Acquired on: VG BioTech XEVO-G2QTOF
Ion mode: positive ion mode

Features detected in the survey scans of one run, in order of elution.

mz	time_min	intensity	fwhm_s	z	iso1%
255.160	4.40	1.3e2	12	-	-
291.207	4.40	1.2e2	7	-	-
738.335	4.41	3.9e2	8	-	-
740.368	4.41	3.3e2	4	-	-
737.329	4.41	3.0e2	10	-	-
422.192	4.41	2.8e2	8	-	-
158.004	4.41	2.7e2	12	-	-
465.215	4.41	2.6e2	8	-	-
130.965	4.41	2.3e2	8	-	-
619.264	4.41	2.2e2	5	-	-
145.099	4.41	1.9e2	8	-	-
233.152	4.41	1.7e2	34	-	-
171.993	4.41	1.6e2	9	-	-
159.115	4.41	1.4e2	13	-	-
158.961	4.42	5.7e2	19	-	-
738.365	4.42	5.1e2	5	-	-
251.127	4.42	3.8e2	12	-	-
613.209	4.42	2.2e2	10	-	-
181.123	4.42	1.8e2	8	-	-
303.222	4.42	1.5e2	11	-	-
1169.390	4.46	5.8e2	6	-	-
409.150	4.46	5.3e2	10	-	-
604.268	4.46	4.2e2	4	-	-
163.147	4.46	3.8e2	10	-	-
201.166	4.46	2.9e2	12	-	-
612.312	4.46	1.5e2	10	-	-
339.108	4.48	6.6e2	19	-	-
439.283	4.48	2.9e2	7	-	-
620.235	4.48	1.5e2	10	-	-
458.297	4.48	1.3e2	12	-	-
169.976	4.49	1.8e2	19	-	-
787.212	4.51	3.1e2	5	-	-
205.123	4.51	2.3e2	36	-	-
189.125	4.51	1.8e2	23	-	-
365.140	4.53	4.0e2	17	-	-
265.157	4.53	1.8e2	12	-	-
147.116	4.55	4.3e2	11	-	-
233.116	4.55	3.4e2	10	-	-
741.358	4.55	2.0e2	20	-	-
501.242	4.59	5.8e2	21	-	-
